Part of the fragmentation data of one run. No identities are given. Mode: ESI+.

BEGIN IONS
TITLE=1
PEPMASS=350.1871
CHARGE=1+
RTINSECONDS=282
55.0643 5
74.0970 100
86.1009 6
96.0788 20
119.0049 6
132.0553 56
154.0693 6
176.1202 6
189.8971 5
269.9368 6
303.3373 13
END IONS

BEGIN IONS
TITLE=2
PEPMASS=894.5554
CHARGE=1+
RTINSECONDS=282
74.0971 88
147.1857 19
183.1624 100
185.1594 36
218.9382 6
292.2268 7
294.2250 5
401.2955 15
403.2908 21
END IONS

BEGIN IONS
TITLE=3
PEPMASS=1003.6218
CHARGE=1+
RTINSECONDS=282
74.0971 61
147.1849 12
183.1626 100
185.1586 31
292.2262 7
401.2914 23
403.2918 38
483.0235 5
512.3759 6
END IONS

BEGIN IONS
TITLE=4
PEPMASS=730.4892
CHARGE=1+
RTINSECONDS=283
74.0970 100
147.1856 14
183.1623 89
185.1593 17
292.2281 5
END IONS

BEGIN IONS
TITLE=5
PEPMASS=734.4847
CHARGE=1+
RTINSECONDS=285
59.0499 9
74.0971 100
147.1857 12
183.1624 46
185.1593 42
217.2617 6
END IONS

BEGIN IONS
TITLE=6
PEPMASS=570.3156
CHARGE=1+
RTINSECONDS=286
74.0971 83
96.0788 9
132.0553 100
134.0524 27
183.1624 13
205.1447 10
241.1208 9
END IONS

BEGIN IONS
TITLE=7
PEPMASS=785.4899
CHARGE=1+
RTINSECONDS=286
74.0971 100
147.1859 21
183.1622 88
185.1591 47
403.2915 8
528.4457 7
714.2734 8
END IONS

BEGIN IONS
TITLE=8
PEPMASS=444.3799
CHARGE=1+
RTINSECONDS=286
57.0705 10
74.0971 100
86.0970 51
132.1016 5
159.0921 4
212.2005 12
221.9065 6
240.1947 8
316.1851 9
END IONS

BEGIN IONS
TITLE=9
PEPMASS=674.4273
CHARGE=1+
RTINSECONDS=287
59.0498 8
70.0657 5
74.0971 100
104.8862 5
147.1853 13
183.1626 96
185.1595 16
242.0669 4
303.3204 7
303.3575 5
316.1865 5
340.8548 4
596.5324 4
END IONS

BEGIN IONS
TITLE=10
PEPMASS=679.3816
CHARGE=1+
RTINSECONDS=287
74.0971 63
96.0788 7
132.0552 100
134.0523 20
147.1855 5
183.1621 20
185.1592 8
205.1436 16
219.9835 7
241.1207 12
243.1181 7
350.1863 7
352.1848 11
END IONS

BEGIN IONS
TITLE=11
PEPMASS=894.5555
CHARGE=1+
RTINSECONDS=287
74.0971 81
147.1855 18
183.1624 100
184.1654 5
185.1595 33
292.2277 7
294.2257 6
303.3421 6
401.2952 17
403.2911 23
END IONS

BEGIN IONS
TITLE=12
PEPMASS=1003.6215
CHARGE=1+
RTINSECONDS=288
74.0971 58
147.1853 15
158.1307 5
183.1624 100
185.1593 32
222.1989 9
292.2271 5
401.2915 25
403.2900 25
405.2859 6
912.0800 6
END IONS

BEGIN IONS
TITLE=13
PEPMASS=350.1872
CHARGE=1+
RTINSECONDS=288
74.0971 100
81.0704 7
90.0556 30
96.0789 15
132.0551 63
179.8086 6
248.1069 9
304.1702 23
END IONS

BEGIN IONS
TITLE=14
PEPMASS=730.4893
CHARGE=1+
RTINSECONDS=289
74.0971 100
147.1857 13
183.1624 82
185.1594 15
292.2287 4
END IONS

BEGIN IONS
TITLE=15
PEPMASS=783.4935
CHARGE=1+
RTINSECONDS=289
74.0971 96
137.8871 5
147.1857 22
183.1626 100
185.1589 17
292.2282 12
311.3727 6
401.2946 6
403.2918 11
END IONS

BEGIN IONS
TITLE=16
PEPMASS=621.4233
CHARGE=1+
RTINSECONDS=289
74.0971 100
147.1857 11
183.1624 58
185.1594 13
END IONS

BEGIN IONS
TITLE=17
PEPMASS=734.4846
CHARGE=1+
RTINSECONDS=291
74.0971 100
147.1857 13
183.1626 56
185.1595 58
294.2257 6
END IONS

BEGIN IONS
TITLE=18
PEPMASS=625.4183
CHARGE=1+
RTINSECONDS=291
74.0971 100
147.1858 10
183.1625 25
185.1594 38
END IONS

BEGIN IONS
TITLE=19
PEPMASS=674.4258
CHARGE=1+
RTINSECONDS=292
57.0708 5
74.0971 100
147.1852 13
183.1624 74
185.1594 16
303.3343 9
380.2830 4
END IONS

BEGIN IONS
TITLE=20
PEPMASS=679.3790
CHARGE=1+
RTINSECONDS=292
74.0971 67
96.0790 7
132.0552 100
134.0524 20
183.1625 15
185.1597 6
205.1440 14
241.1220 7
243.1183 5
303.3285 5
350.1868 6
352.1833 6
END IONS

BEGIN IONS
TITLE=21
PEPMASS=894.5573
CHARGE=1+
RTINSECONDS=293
74.0971 79
147.1856 14
183.1625 100
185.1595 35
292.2286 10
294.2251 6
401.2929 17
403.2910 28
405.2877 7
END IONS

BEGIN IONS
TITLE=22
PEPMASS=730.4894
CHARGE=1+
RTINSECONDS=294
74.0971 100
147.1857 15
183.1625 90
185.1594 16
292.2285 5
END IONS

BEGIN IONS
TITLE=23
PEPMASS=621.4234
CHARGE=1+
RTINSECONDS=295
74.0971 100
147.1857 9
183.1624 52
185.1593 12
END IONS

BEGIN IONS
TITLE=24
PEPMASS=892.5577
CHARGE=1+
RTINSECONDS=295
74.0971 66
101.0600 4
147.1858 14
183.1624 100
185.1597 16
220.2065 5
220.2308 4
292.2285 7
401.2939 21
403.2924 15
END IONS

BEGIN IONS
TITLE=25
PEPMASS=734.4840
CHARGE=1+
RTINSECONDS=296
74.0971 100
147.1858 14
183.1623 55
185.1593 50
217.2419 8
217.2686 4
END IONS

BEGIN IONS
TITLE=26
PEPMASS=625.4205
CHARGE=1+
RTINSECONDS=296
74.0971 100
147.1855 8
183.1623 24
185.1597 34
485.3369 5
END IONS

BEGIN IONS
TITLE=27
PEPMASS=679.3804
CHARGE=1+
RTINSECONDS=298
74.0971 76
96.0786 9
132.0552 100
134.0524 19
147.1851 4
183.1627 20
185.1593 6
205.1445 19
219.8111 9
241.1201 13
243.1181 7
350.1858 6
352.1836 8
END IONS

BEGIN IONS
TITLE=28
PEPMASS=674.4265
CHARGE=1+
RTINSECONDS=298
74.0971 100
147.1861 14
183.1625 70
185.1591 16
236.2377 5
303.3219 9
408.3143 4
495.1461 4
643.2632 5
END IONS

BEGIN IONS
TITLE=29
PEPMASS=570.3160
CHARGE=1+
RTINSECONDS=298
57.0706 4
74.0971 87
96.0787 14
132.0552 100
134.0523 21
183.1619 13
205.1439 10
241.1201 4
END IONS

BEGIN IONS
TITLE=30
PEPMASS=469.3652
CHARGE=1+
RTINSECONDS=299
57.0704 11
59.0498 12
74.0971 100
222.2493 10
303.3254 5
304.1701 4
384.1569 8
END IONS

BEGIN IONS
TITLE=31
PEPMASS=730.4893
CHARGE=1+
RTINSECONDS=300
74.0971 93
147.1857 14
183.1625 100
185.1593 18
292.2286 6
END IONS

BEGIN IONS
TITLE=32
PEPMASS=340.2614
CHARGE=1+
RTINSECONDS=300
57.0706 13
74.0971 100
98.9846 43
155.0466 6
END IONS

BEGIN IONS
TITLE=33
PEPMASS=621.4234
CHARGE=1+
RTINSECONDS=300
74.0971 100
147.1857 10
183.1624 56
185.1594 13
END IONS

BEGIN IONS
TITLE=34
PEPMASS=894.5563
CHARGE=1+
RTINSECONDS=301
74.0971 84
147.1858 18
183.1625 100
185.1593 30
292.2284 5
294.2237 4
401.2942 19
403.2904 25
405.2857 5
END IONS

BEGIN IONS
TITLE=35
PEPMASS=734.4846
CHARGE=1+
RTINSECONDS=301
74.0971 100
147.1858 14
183.1624 55
185.1593 54
END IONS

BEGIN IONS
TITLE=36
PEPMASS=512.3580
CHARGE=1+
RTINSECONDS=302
59.0499 6
74.0971 100
147.1856 6
183.1622 24
185.1595 8
218.1517 11
END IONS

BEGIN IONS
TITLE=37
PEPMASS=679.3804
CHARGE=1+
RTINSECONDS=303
74.0970 69
96.0787 12
132.0553 100
134.0524 21
147.1857 4
183.1626 25
185.1594 6
205.1436 17
241.1200 15
243.1175 5
350.1849 8
352.1838 10
END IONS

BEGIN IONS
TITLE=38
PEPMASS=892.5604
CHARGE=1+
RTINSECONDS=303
74.0971 88
147.1859 15
183.1624 100
185.1600 12
292.2287 9
303.3291 6
401.2926 21
403.2925 14
END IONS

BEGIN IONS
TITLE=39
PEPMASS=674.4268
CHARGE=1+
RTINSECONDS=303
74.0971 100
147.1855 11
183.1625 59
185.1587 12
END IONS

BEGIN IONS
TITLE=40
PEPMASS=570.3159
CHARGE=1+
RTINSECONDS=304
74.0971 78
80.9486 4
96.0783 9
132.0552 100
134.0525 23
183.1621 11
205.1436 11
243.1161 5
END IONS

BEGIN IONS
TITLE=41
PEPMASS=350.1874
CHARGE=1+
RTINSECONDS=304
56.9243 6
74.0971 100
96.0786 17
132.0553 67
160.0331 6
221.0831 8
221.1035 11
316.3170 7
END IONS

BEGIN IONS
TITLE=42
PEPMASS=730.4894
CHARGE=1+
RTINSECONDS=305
74.0971 100
147.1857 14
183.1624 85
185.1592 15
END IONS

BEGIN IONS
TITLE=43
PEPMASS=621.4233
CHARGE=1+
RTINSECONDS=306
74.0971 100
147.1857 9
183.1624 46
185.1593 11
END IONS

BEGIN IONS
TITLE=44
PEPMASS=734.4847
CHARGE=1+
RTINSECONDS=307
74.0971 100
147.1855 14
183.1624 62
184.1651 4
185.1595 60
218.0862 8
294.2241 5
END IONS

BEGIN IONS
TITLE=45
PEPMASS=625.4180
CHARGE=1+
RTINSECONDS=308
74.0971 100
147.1853 9
183.1622 28
185.1593 41
END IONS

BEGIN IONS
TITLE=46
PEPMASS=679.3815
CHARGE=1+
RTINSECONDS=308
57.0704 5
74.0970 100
96.0784 7
132.0552 86
134.0521 14
183.1624 17
185.1596 5
205.1452 11
217.2100 5
217.2358 18
241.1203 13
243.1178 6
303.3419 4
350.1842 7
352.1827 5
END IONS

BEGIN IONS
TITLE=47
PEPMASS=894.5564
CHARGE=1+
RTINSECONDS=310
74.0971 87
147.1859 15
183.1624 100
185.1595 36
287.3397 5
292.2273 9
294.2262 5
303.3198 6
401.2932 23
403.2922 24
405.2874 6
END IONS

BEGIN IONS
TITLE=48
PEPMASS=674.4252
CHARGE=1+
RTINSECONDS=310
59.0469 5
59.0499 24
74.0971 100
80.9485 9
117.0911 6
147.1857 16
181.8754 5
183.1624 80
185.1593 10
210.1864 5
211.8752 5
303.3183 12
303.3557 7
311.6768 5
END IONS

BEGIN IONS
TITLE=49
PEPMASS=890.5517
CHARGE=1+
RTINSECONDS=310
74.0971 16
81.9424 4
183.1623 21
401.2932 9
737.5021 100
END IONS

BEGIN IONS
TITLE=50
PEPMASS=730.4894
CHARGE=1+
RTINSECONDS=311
74.0971 100
147.1857 13
183.1624 86
185.1595 17
END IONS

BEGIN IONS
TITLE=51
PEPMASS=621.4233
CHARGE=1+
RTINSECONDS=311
74.0971 100
147.1857 10
183.1624 51
185.1593 11
END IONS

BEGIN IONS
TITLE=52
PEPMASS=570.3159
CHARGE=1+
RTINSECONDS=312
74.0971 95
96.0784 11
132.0552 100
134.0526 26
183.1616 10
205.1449 11
241.1204 5
443.3770 4
END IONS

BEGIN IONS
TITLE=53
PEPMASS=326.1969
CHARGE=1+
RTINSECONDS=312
80.9485 6
153.0039 12
155.0192 20
171.0140 100
220.0429 5
221.1023 14
237.0974 42
303.1804 23
END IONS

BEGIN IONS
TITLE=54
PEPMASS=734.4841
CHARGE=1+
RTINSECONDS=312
74.0971 100
147.1855 14
183.1625 53
185.1594 48
END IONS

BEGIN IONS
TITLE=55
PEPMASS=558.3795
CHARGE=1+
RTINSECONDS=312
57.0706 12
74.0971 100
133.1014 11
END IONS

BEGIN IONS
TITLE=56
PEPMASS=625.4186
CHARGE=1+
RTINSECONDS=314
74.0971 100
147.1851 9
183.1623 25
185.1594 38
END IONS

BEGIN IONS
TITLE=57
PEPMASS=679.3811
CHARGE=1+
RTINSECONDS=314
74.0971 58
96.0787 9
132.0552 100
134.0525 18
147.1850 5
183.1623 21
185.1592 7
205.1432 14
241.1210 10
243.1184 5
303.3291 5
350.1857 7
352.1830 5
END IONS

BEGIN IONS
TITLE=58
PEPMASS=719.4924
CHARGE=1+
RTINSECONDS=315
217.7658 22
217.7915 10
303.3332 11
644.4576 5
719.4902 100
END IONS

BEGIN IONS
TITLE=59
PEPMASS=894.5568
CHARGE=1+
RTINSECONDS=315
74.0971 73
147.1855 12
173.2156 4
183.1624 100
185.1593 29
292.2274 8
303.3176 5
401.2939 15
403.2924 21
405.2935 5
END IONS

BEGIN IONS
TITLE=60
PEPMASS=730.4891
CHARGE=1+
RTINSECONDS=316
74.0971 100
147.1856 13
183.1624 77
185.1593 16
END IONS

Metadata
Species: Bacillus subtilis
Treatment: sulfadimethoxine
Title: ChemProp2-Xenobiotic Metabolism
